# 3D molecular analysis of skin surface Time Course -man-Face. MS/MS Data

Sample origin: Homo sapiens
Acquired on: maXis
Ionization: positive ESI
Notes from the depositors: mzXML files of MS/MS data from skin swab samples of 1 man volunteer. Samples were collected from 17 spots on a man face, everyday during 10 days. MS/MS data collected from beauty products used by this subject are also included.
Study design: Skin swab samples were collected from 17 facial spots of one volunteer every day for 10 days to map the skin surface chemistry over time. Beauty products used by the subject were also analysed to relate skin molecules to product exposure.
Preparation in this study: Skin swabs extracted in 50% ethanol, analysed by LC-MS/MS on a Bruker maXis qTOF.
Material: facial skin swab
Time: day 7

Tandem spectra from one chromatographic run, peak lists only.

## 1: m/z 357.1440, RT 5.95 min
355.152:999 357.144:506 355.232:86 289.149:77 245.231:74 355.239:73 355.254:69 158.869:68 313.184:65 354.232:65 244.147:54 332.185:53 142.939:52 354.846:52

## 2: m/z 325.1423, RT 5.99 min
325.142:999 182.975:120 248.254:116 78.016:108 117.060:97 249.089:89 142.937:84 296.102:74 310.313:74 237.121:68 323.214:66 243.905:65 231.230:59 323.182:55

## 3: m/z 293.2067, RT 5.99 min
293.211:999 291.195:402 273.165:301 244.275:286 253.088:281 183.172:252 237.222:228 284.166:228 277.180:204 165.128:179 277.217:170 291.171:170 255.229:165 158.957:155

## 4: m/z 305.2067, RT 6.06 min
305.210:999 274.005:201 119.012:173 301.164:161 215.173:153 287.105:153 245.081:145 158.964:130 219.177:87 283.994:63

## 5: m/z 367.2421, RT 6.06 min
367.245:999 365.231:448 325.142:190 365.102:162 279.265:144 274.150:137 327.209:124 348.248:124 349.264:119 299.109:111 285.947:106 231.130:104 266.909:104 302.170:104

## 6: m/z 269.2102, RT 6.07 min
269.209:999 253.213:234 232.212:196 98.982:180 251.207:171 107.087:167 93.965:155 135.113:155 267.152:155 93.059:146 205.198:130 204.131:109 261.249:92 267.211:88

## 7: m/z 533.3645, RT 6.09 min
533.364:999 531.371:109 530.758:104 467.157:93 512.521:86 512.251:85 530.331:78 498.453:72 531.278:72 250.170:69 509.965:69 353.248:66 516.535:66 211.070:64

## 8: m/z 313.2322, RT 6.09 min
313.236:999 149.061:274 206.089:243 105.033:217 296.245:199 311.124:199 295.225:195 272.163:190 255.239:186 283.170:177 311.230:168 121.101:164 298.297:164 287.878:155

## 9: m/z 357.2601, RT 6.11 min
357.259:999 299.160:409 289.156:225 355.278:215 77.912:191 132.037:164 163.084:164 189.165:151 213.085:144 315.164:141 245.193:137 321.185:137 153.899:134 314.281:131

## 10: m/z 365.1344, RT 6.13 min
365.136:999 299.162:175 226.952:84 229.273:77 244.268:66 327.136:66 363.210:63 300.193:62 363.160:60 158.964:57 212.913:55 344.271:54 363.254:54 155.079:52

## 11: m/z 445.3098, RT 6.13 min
445.305:999 187.153:491 410.299:441 299.161:400 308.210:400 409.267:400 145.047:358 443.763:358 254.178:350 379.122:350 312.269:341 329.195:341 239.175:325 365.144:325

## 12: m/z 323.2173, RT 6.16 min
323.218:999 321.246:133 237.924:117 279.165:103 321.198:101 230.087:83 307.218:83 199.943:81 196.031:75 309.045:75 265.142:71 267.159:71 300.260:65 147.863:63

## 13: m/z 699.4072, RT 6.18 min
399.177:999 400.181:387 322.080:138 401.175:117 695.756:117 320.229:112 520.640:112 331.177:110 307.169:106 356.915:104 697.889:99 572.660:93 631.021:89 676.374:89

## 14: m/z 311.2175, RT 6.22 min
311.216:999 309.165:171 252.803:104 271.172:104 251.175:101 158.182:99 291.183:96 309.266:94 169.015:91 265.250:87 309.196:79 309.239:79 295.194:77 197.763:70

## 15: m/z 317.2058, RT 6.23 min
317.204:999 277.226:110 283.230:110 252.199:106 315.195:100 315.249:82 236.229:80 298.308:80 209.186:76 157.859:72 157.063:68 277.147:58 299.161:56 302.232:52

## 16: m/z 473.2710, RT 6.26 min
473.271:999 437.743:199 209.261:191 161.097:176 287.186:172 358.251:164 470.765:164 320.193:156 283.143:148 471.319:148 469.251:144 471.283:140 471.373:137 339.152:133

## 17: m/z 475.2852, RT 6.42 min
475.281:999 473.274:228 473.344:224 473.774:198 321.362:134 287.166:119 238.925:112 336.117:110 203.130:101 236.149:101 365.718:101 199.114:99 249.179:99 227.201:94

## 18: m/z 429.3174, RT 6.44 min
429.316:999 426.358:347 402.416:204 95.084:197 226.956:181 119.084:170 207.234:170 427.263:162 386.342:158 267.281:154 155.109:147 311.918:147 414.900:147 136.121:143

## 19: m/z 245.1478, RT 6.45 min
245.150:999 201.184:453 202.191:372 220.193:192 184.172:151 135.055:119 165.044:116 231.022:113 206.192:107 203.182:105 111.080:99 103.072:96 204.905:96 147.007:87

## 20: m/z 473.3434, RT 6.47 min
473.343:999 253.214:193 471.270:151 137.917:148 298.239:132 412.297:127 470.937:127 454.307:124 227.913:122 471.327:119 258.266:114 312.146:114 341.202:114 398.393:108

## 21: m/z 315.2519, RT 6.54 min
223.209:999 205.194:975 297.245:465 149.127:450 121.100:353 224.214:338 111.120:304 95.086:294 298.243:284 125.105:264 121.843:240 313.173:230 150.130:211 181.158:206

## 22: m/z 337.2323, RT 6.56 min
337.234:999 275.229:221 233.156:206 269.193:201 299.165:201 317.291:201 317.206:181 335.123:181 297.062:171 335.254:171 335.287:161 293.178:130 335.199:120 294.273:70

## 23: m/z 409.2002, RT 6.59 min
409.201:999 274.176:135 406.197:126 358.235:123 368.177:123 394.237:116 407.276:116 406.702:114 188.104:109 341.199:105 260.127:100 407.185:100 338.252:98 225.148:95

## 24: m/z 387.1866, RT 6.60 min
385.285:999 311.243:712 133.903:632 133.077:586 303.181:539 361.056:528 274.156:471 385.227:471 258.986:448 311.714:425 149.024:413 155.111:413 281.224:413 385.177:413

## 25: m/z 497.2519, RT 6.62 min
497.253:999 431.713:178 385.188:138 446.782:135 226.952:111 457.224:99 276.157:98 494.289:98 362.936:84 476.296:84 299.181:82 239.160:81 363.260:77 446.289:77

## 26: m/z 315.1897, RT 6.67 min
315.188:999 271.177:138 279.857:123 131.003:118 313.221:115 274.176:113 310.092:110 205.190:103 208.206:103 223.217:103 245.106:100 121.103:95 273.096:85 271.152:83

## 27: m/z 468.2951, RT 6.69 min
468.299:999 465.311:421 211.203:188 121.101:184 283.146:173 399.279:173 330.203:165 271.169:158 466.389:158 314.221:154 457.792:150 315.174:146 387.249:143 421.281:139

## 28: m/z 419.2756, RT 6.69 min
419.276:999 166.055:116 275.245:112 319.226:107 417.260:107 141.154:105 307.211:105 383.296:93 267.179:88 379.219:88 353.183:82 324.188:79 382.828:75 284.810:72

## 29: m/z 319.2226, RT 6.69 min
319.225:999 315.068:124 261.167:116 274.717:105 261.081:98 317.180:96 317.222:96 131.923:94 300.232:94 317.192:92 285.176:90 211.202:88 271.167:86 317.131:86

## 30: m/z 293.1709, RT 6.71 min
293.171:999 277.214:439 291.227:268 245.091:222 217.207:183 175.151:171 127.930:167 170.109:167 250.187:167 270.321:152 276.250:152 278.252:144 93.011:136 137.126:128

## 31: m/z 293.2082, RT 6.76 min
293.205:999 121.865:102 113.055:92 195.141:90 291.191:82 154.128:78 226.949:78 221.125:76 258.944:70 275.156:68 291.213:66 277.213:65 233.183:51

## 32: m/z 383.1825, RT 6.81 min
383.183:999 317.160:88 142.937:87 343.665:62 350.266:51 132.144:50 300.274:47 372.974:47 380.301:47 192.914:45 268.315:45 271.165:45 381.277:45 271.333:43

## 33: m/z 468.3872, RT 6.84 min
451.364:999 468.387:453 465.761:428 465.273:357 466.279:282 452.370:271 177.115:228 286.017:221 450.354:196 363.294:189 390.212:189 466.375:185 97.017:164 391.074:161

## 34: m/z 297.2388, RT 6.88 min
297.239:999 111.121:131 295.217:100 281.241:83 278.245:72 262.714:70 263.245:68 223.806:67 266.103:67 175.143:64 193.925:63 259.203:63 257.241:60 205.895:54

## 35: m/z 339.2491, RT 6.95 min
339.250:999 297.179:190 115.865:145 320.301:113 271.176:110 185.108:106 273.208:106 305.236:103 280.147:96 311.261:91 322.981:89 317.940:82 259.095:80 293.202:77

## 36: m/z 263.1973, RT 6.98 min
263.198:999 234.751:201 241.128:170 123.115:158 241.106:155 261.078:148 229.110:145 220.103:139 115.085:127 150.064:124 223.205:108 243.072:105 206.006:96 228.144:96

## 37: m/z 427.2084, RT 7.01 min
427.208:999 425.209:122 424.264:74 195.889:54 142.942:47 226.942:46 292.952:45 328.315:42 147.923:40 234.940:40 351.267:37 372.990:37 330.211:36 389.466:35

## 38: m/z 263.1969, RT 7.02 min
194.224:999 261.130:888 245.225:844 125.074:800 261.194:733 261.104:666 147.111:600 247.204:577

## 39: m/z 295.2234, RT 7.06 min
295.225:999 293.174:243 115.112:217 226.955:201 209.088:196 237.228:185 293.202:164 188.998:159 167.145:137 263.186:132

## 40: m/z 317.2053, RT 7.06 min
317.206:999 250.145:49 229.252:48 119.003:47 269.049:45 277.216:40 243.231:39 299.261:39 160.993:37 243.010:36 249.101:36 274.183:36 226.223:34 225.229:34

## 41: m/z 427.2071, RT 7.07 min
427.208:999 289.153:259 425.372:227 144.925:211 220.936:179 312.187:179 425.220:179 311.208:171 387.147:171 355.213:167 301.202:155 183.107:147 214.840:147 226.946:139

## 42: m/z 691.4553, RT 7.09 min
691.457:999 687.925:75 689.419:66 427.209:64 425.244:60 317.215:55 325.228:55 397.273:55 566.358:54 647.040:53 226.943:52 421.157:52 618.608:50 441.168:49

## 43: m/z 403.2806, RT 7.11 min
403.280:999 400.310:334 401.274:238 135.029:193 93.952:189 134.143:189 266.116:189 252.727:185 361.191:185 241.245:177 382.392:157 359.216:153 332.950:149 400.262:149

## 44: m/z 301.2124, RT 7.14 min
301.215:999 137.137:175 299.233:175 190.130:143 271.126:140 156.082:136 299.150:132 299.350:132 235.194:129 286.182:125 242.136:104 299.193:86 284.290:64 195.174:29

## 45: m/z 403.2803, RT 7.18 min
403.281:999 365.294:120 335.253:113 362.801:111 248.194:107 202.201:99 242.217:92 401.346:92 250.019:84 325.271:84 307.033:82 389.316:82 371.289:80 401.314:78

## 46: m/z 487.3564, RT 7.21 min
487.357:999 457.809:237 485.112:237 172.953:229 165.161:220 345.224:220 391.350:216 303.129:207 452.290:207 413.324:186 331.202:174 485.307:174 358.405:161 408.367:144

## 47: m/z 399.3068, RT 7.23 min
399.309:999 397.199:505 397.272:209 268.756:107 361.176:101 147.118:99 345.409:93 174.969:83 311.317:83 379.208:77 333.899:67 361.245:61 339.351:59 307.864:57

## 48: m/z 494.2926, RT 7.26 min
413.324:999 491.288:525 273.172:474 380.919:465 492.751:432 458.304:415 269.248:406 343.231:398 279.255:372 412.108:372 491.793:372 447.878:364 460.800:347 492.278:322

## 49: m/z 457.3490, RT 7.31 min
457.355:999 455.333:837 457.344:812 126.977:674 333.187:574 148.920:524 269.252:524 455.237:512 339.322:500 398.345:500 455.789:475 320.279:450 377.265:437 414.272:312

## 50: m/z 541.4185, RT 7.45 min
299.197:999 300.197:322 187.821:201 539.289:194 303.203:187 227.256:168 241.255:161 93.034:157 401.239:154 447.352:154 511.779:154 471.271:146 287.206:139 511.324:135

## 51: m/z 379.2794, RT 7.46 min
379.284:999 322.971:206 377.322:193 151.881:181 377.298:178 167.045:162 273.146:159 373.448:152 267.199:149 210.834:136 101.900:130 260.208:130 209.161:127 274.292:127

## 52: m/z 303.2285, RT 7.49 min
303.231:999 259.242:251 301.129:229 240.232:185 265.276:176 280.721:170 123.116:166 243.225:160 259.771:160 235.133:154 163.147:148 237.221:148 281.191:148 284.270:145

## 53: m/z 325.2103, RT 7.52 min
325.212:999 323.246:154 287.197:93 183.169:71 262.705:67 257.046:63 279.225:60 308.238:60 235.133:59 322.242:59 225.229:56 168.894:55 239.194:55 323.192:55

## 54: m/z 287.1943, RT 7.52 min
287.196:999 244.235:484 285.187:127 245.231:122 243.235:116 262.244:116 126.973:106 129.104:92 285.284:74 269.223:71 227.073:29

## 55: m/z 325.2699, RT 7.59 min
325.272:999 279.226:89 165.126:52 288.865:44 291.884:44 201.111:43 177.829:40 237.142:40 124.994:38 274.216:36 109.140:35 149.020:35 121.100:34 129.092:33

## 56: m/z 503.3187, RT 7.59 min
503.321:999 501.368:298 501.306:210 367.282:116 435.277:89 470.787:89 501.806:87 469.772:82 462.151:80 500.405:80 279.238:77 484.383:77 479.276:73 500.802:73

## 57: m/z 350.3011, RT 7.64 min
348.259:999 350.302:716 346.912:152 332.296:144 228.957:124 292.040:124 258.163:118 294.921:118 326.205:118 348.137:118 347.198:116 121.099:111 249.975:108 291.228:106

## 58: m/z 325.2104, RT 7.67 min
325.213:999 121.101:130 279.231:107 267.260:103 175.146:96 207.182:88 323.307:80 163.142:77 212.879:77 289.258:75 208.772:73 119.086:71 209.152:71 217.157:69

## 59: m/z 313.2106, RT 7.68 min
313.212:999 285.247:65 311.205:52 223.806:51 267.771:47 155.143:46 267.218:46 277.296:46 129.088:45 183.099:45 311.173:44 207.873:43 161.836:38 91.048:37

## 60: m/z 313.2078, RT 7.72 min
313.211:999 311.256:110 231.215:59 152.148:58 249.227:53 213.184:52 285.244:52 286.253:52 149.063:50 207.205:48 257.243:48 243.231:47 251.236:43 311.194:43

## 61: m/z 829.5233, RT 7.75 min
829.527:999 195.928:93 487.221:87 800.599:85 827.561:85 165.110:83 805.794:78 583.235:75 762.488:75 305.024:73 117.890:70 630.371:70 266.161:68 763.532:68

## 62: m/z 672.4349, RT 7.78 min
672.427:999 347.257:781 669.411:742 628.474:604 419.400:574 301.216:475 650.706:445 669.922:435 235.090:425 576.487:415 615.513:376 670.373:366 415.220:356 647.369:346

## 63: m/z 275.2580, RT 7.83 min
257.248:999 275.256:303 103.078:247 258.257:210 107.069:166 257.166:146 208.117:142 235.761:138 259.245:129 247.120:121 169.795:109 203.139:101 273.103:61

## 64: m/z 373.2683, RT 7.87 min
357.208:999 356.426:784 93.114:767 307.197:678 333.234:660 355.067:660 302.689:553 371.250:517 371.338:178

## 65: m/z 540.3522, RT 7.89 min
540.354:999 283.264:358 458.969:358 507.312:328 327.209:320 416.824:320 212.124:298 265.257:291 530.850:283 225.091:253 257.253:253 341.158:239 419.309:239 538.485:239

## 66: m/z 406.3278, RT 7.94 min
406.325:999 361.328:180 360.326:118 339.231:73 358.236:71 361.930:68 249.202:65 250.164:60 251.731:59 221.182:56 404.219:56 266.168:54 360.931:47 361.718:47

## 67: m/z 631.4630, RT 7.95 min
631.461:999 327.224:566 328.232:349 629.393:221 629.519:221 621.439:205 576.306:197 245.128:193 353.281:173 463.196:165 376.191:160 589.491:156 345.154:144 613.457:140

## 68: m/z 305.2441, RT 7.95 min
305.244:999 303.187:195 303.230:157 290.142:131 303.154:112 303.285:49

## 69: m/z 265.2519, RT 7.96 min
265.251:999 247.242:340 263.123:304 150.137:188 248.249:164 213.195:155 254.861:155 125.136:146 181.187:146 222.189:140 135.120:137 125.092:134 109.099:131 191.180:122

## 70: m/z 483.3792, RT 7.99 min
483.376:999 481.362:500 349.270:178 373.220:174 198.245:134 467.364:129 299.206:125 435.380:109 341.771:105 361.233:105 441.285:100 481.286:100 315.209:98 480.343:98

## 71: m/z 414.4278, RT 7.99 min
414.429:999 396.427:559 314.178:295 353.187:283 301.209:264 349.269:258 286.266:245 347.268:245 366.407:245 373.235:245 411.287:245 154.170:232 326.036:226 394.403:214

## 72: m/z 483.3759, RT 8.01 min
481.356:999 483.381:872 458.176:164 346.234:148 415.297:148 367.452:139 430.056:139 467.803:139 466.400:130 240.809:124 426.740:121 289.281:118 384.134:115 286.189:112

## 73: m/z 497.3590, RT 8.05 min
497.359:999 439.312:765 381.276:762 466.817:390 396.292:272 495.325:272 440.319:268 395.298:237 382.287:218 467.326:199 413.272:184 397.318:180 111.116:172 226.954:172

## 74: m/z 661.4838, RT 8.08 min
661.484:999 359.250:44 560.048:44 258.275:40 216.237:38 329.239:38 641.731:36 659.632:35 636.061:34 511.918:33 643.668:33 634.546:31 184.886:30 383.211:30

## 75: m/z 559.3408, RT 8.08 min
559.339:999 489.206:180 525.343:168 530.786:146 527.284:131 218.920:118 557.503:118 227.196:115 550.354:115 311.296:112 557.388:109 525.279:106 557.333:106 441.302:103

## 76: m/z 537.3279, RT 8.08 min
537.330:999 311.293:236 522.400:198 312.301:187 535.551:175 526.343:164 136.116:153 385.267:153 477.387:153 271.176:149 135.057:137 534.433:137 466.689:133 535.422:130

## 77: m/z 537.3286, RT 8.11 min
537.328:999 534.828:284 310.289:271 386.764:271 534.454:264 535.351:239 468.186:213 311.299:206 519.470:206 168.160:193 223.128:193 517.508:180 534.408:180 535.395:180

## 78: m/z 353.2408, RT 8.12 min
353.242:999 313.291:213 351.285:119 315.224:80 351.368:80 160.895:73 224.137:72 331.322:70 291.275:68 331.283:68 129.072:66 296.280:66 305.259:66 351.331:61

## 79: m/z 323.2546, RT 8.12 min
323.254:999 257.208:187 321.131:175 225.226:171 302.115:158 253.116:154 184.889:150 211.088:137 321.231:83 274.941:62 309.273:25

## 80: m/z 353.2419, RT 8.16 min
353.242:999 331.302:389 332.300:389 313.202:247 131.083:210 111.118:205 229.153:205 351.286:195 313.294:184 292.275:179 331.199:179 323.858:158 288.926:152 296.283:147

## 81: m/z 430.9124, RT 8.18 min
226.951:999 126.035:302 104.054:229 226.893:206 428.345:206 429.375:197 387.081:188 158.961:183 227.949:165 429.283:165 167.016:151 429.198:142 332.254:119 389.242:115

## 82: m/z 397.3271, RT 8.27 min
397.325:999 329.239:661 395.308:369 297.037:284 363.381:284 366.766:254 369.354:230 391.078:223 381.315:215 333.277:46

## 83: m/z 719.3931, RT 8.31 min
719.399:999 599.451:780 237.087:265 568.017:226 640.451:219 239.105:207 595.338:207 316.883:191 298.174:187 679.666:187 249.152:183 226.962:180 170.153:176 419.307:176

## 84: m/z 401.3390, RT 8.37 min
401.340:999 253.193:370 338.725:331 331.258:311 155.089:291 399.145:291 226.947:271 259.214:271 268.959:258 315.164:251 399.299:225 175.143:218 229.153:199 145.064:192

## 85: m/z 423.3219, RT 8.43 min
423.324:999 284.095:101 341.242:99 227.190:92 161.026:85 251.230:85 420.734:79 362.244:76 385.274:70 372.064:67 380.348:63 421.290:61 421.320:61 378.224:56

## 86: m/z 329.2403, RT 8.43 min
329.236:999 286.285:205 200.093:201 309.186:201 285.284:196 268.256:169 327.209:155 290.722:128 325.842:123 271.235:119 326.773:119 211.143:78

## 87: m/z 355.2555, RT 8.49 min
314.286:999 313.287:588 332.319:588 315.302:573 113.076:558 337.250:529 331.311:514 216.913:455 287.196:426 328.073:426 328.921:426 144.810:411 353.299:353 332.167:338

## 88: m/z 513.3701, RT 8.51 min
510.340:999 214.155:666 185.135:453 291.207:406 231.189:400 230.220:366 241.195:360 301.209:353 257.243:346 186.139:340 215.144:340 115.072:333 511.764:313 298.222:306

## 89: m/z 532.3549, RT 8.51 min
532.355:999 223.214:134 226.775:126 496.810:119 368.189:116 507.949:114 523.328:106 530.380:94 321.145:91 298.174:89 529.424:89 465.374:86 466.383:86 529.296:86

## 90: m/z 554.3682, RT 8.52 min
524.355:999 554.367:742 197.142:495 523.352:460 188.104:442 356.257:433 524.868:416 261.094:407 552.579:336 550.839:318 262.256:292 190.976:239 452.866:239 370.116:230

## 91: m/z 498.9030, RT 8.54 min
226.951:999 497.365:406 362.928:187 99.086:176 158.962:166 495.830:166 159.854:159 457.388:145 349.263:141 356.253:141 440.336:141 497.307:141 478.335:138 294.950:127
